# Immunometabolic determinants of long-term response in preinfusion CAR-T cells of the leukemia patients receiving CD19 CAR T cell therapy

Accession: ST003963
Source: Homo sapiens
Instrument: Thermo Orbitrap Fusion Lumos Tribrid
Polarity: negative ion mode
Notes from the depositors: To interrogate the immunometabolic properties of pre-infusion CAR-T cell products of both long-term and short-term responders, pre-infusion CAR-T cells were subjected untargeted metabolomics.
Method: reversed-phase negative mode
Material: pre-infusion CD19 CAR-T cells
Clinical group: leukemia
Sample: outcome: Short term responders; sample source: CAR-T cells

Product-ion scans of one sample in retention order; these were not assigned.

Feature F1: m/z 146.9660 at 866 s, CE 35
61.988=100
58.959=21
102.948=15
56.943=9

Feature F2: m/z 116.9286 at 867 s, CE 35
99.925=100
116.928=86
73.029=20

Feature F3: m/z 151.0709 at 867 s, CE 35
88.067=100
106.077=95
86.051=36
151.070=34
107.050=4
109.040=4

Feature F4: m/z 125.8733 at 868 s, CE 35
125.873=100
99.132=47
79.983=47

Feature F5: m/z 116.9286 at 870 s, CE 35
99.925=100
116.928=88
73.029=21
59.013=4

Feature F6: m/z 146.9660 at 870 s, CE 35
61.988=100
58.959=23
102.948=14
56.943=7

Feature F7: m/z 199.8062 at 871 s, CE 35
162.839=100
164.836=85
199.805=47
114.951=47
109.903=31
115.951=29
93.909=21
142.946=18
137.899=18
98.956=16
143.946=12
110.911=10
61.988=10
149.063=9

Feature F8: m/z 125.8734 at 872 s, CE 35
125.873=100
98.001=32
88.939=31

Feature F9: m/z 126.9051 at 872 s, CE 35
126.905=100
83.050=5
112.149=4
65.902=4
60.888=3
59.905=3

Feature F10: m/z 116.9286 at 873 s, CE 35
99.925=100
116.928=80
73.029=20

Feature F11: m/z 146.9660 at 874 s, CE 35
61.988=100
58.959=20
102.948=13
56.943=8

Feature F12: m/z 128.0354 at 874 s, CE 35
128.035=100
61.009=9

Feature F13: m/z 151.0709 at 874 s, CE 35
88.067=100
106.077=99
86.051=36
151.070=34

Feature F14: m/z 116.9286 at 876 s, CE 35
99.925=100
116.928=85
73.029=19

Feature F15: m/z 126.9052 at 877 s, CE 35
126.905=100
83.050=6
95.951=3
113.860=3

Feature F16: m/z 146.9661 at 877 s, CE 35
61.988=100
58.959=24
102.948=18
56.943=10

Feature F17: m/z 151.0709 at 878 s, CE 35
88.067=100
106.077=94
151.070=39
86.051=35

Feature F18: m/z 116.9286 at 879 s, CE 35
99.925=100
116.928=86
73.029=19

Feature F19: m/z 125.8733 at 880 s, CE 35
125.873=100
64.904=38
66.886=36

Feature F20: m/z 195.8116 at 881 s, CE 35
160.842=100
195.810=32
158.846=5
112.015=4

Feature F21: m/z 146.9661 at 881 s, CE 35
61.988=100
58.959=22
102.949=12
56.943=7

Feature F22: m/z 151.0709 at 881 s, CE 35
88.067=100
106.077=95
86.051=38
151.070=32
109.040=4

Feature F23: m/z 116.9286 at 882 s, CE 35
99.925=100
116.928=87
73.029=21

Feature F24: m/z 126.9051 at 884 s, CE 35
126.905=100
83.050=4

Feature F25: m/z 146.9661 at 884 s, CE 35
61.988=100
58.959=25
102.948=16
56.943=8
59.013=5

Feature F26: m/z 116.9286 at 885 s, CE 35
99.925=100
116.928=89
73.029=20

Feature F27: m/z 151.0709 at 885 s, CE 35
88.067=100
106.077=97
86.051=37
151.070=33

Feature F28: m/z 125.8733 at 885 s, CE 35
125.873=100
58.846=46
55.814=42
60.592=40
106.211=39
107.279=39
73.989=38
93.416=37

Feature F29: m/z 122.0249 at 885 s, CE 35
94.030=100
122.024=76
66.035=31
61.988=7

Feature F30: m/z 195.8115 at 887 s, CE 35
160.842=100
195.811=22

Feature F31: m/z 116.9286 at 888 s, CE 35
99.925=100
116.928=89
73.029=21

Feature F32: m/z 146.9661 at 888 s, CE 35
61.988=100
58.959=21
102.948=16
56.943=8

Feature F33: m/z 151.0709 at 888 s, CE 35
88.067=100
106.077=87
86.051=32
151.070=31

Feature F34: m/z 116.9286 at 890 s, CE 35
99.925=100
116.928=78
73.029=18

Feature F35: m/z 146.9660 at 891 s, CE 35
61.988=100
58.959=22
102.948=17
56.943=7
118.966=4

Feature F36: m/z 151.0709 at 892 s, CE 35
88.067=100
106.077=88
86.051=35
151.070=32

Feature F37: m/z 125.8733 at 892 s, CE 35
125.873=100
82.030=38
116.108=30

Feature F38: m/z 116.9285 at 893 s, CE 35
99.925=100
116.928=85
73.029=17

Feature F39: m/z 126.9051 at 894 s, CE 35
126.904=100
83.050=5
119.994=3
93.066=3
68.913=3
66.065=3
89.912=3

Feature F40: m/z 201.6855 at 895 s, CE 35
178.289=100
193.559=47
67.960=47
122.761=44
74.671=39
89.960=39
98.479=38
88.646=37
170.254=36
141.219=36
181.674=36
99.833=35
155.085=34

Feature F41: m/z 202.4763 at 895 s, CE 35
149.625=100
149.664=29
178.290=27
174.982=25
74.306=23
56.786=23
124.060=22
177.673=22
80.796=22
85.979=21

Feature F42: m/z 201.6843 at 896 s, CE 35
178.293=100
199.900=33
122.176=31
143.231=31
162.577=29
152.696=29
54.321=27
101.904=27
160.368=25

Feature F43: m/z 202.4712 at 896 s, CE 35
178.293=100
55.816=16
122.201=16
168.142=15
63.377=15
62.429=15
90.455=13

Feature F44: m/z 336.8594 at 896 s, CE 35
149.630=100
149.623=92
102.949=81
149.636=70
149.616=66
149.643=49
149.610=47
178.295=32
149.649=27
211.273=24
190.340=24
67.198=23
260.104=23
195.497=22

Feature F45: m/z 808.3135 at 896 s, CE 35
618.590=100
293.985=93
601.055=92
429.875=92
270.937=90
782.977=87
700.631=84
304.160=82
345.404=78
232.237=78
446.172=77
391.372=76
283.140=76
140.926=66

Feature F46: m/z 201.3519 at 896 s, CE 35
149.630=100
149.622=68
149.636=68
149.616=58
149.643=49
149.610=37
178.290=34
149.603=31
75.683=20
67.273=20
186.722=20
149.662=19
58.197=19
59.365=18

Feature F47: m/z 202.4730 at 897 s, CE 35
178.297=100
178.288=86
52.789=60
111.332=59
68.131=57
122.830=57
119.612=57
125.891=56
76.751=55
59.580=54
104.824=51

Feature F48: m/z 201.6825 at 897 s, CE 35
174.028=100
107.078=90
187.153=89
97.918=81
60.904=76
179.919=75

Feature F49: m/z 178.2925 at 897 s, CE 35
178.293=100
50.715=51
54.524=42
71.353=42
88.936=40
83.201=39
148.459=39
105.266=38
111.436=36
81.118=36
56.870=33

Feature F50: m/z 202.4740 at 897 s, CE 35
178.294=100
84.819=33
140.235=32
85.921=31
69.837=29
140.960=29
153.145=28

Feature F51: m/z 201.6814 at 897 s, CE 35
149.628=100
149.621=65
149.635=62
149.641=55
149.614=50
178.294=42
149.647=26
149.608=23
77.811=22
119.290=21
98.656=21
113.251=20
64.147=20
146.376=19

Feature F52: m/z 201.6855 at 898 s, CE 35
178.291=100
81.756=34
89.109=32
187.587=31
64.018=30
169.402=28
89.821=28
52.958=28
103.396=27
80.502=26
54.486=26

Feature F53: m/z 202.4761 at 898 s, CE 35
149.625=100
149.632=79
149.618=69
149.639=50
149.611=50
149.645=36
119.865=26
87.013=24
100.855=23
87.450=21
62.412=21
125.621=20
58.819=20
68.354=19

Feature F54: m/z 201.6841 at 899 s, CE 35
178.295=100
178.287=55
172.380=35
59.742=33
81.047=32
90.848=32
66.847=32
73.634=31
171.549=31
118.181=30
172.934=30
79.818=29
55.784=28
117.259=28

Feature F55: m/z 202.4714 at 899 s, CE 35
82.013=100
65.097=99
133.998=99
107.049=95
117.081=93
138.958=90

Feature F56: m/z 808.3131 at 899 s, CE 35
240.887=100
236.043=99
361.747=87
193.996=83
277.281=79
180.781=75
95.861=59

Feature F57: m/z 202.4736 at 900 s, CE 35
190.792=100
108.894=85
128.995=80
128.978=79

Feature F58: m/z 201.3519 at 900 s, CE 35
178.293=100
173.625=41
68.854=33
111.348=31
144.342=30
148.528=30
57.123=30
77.580=27
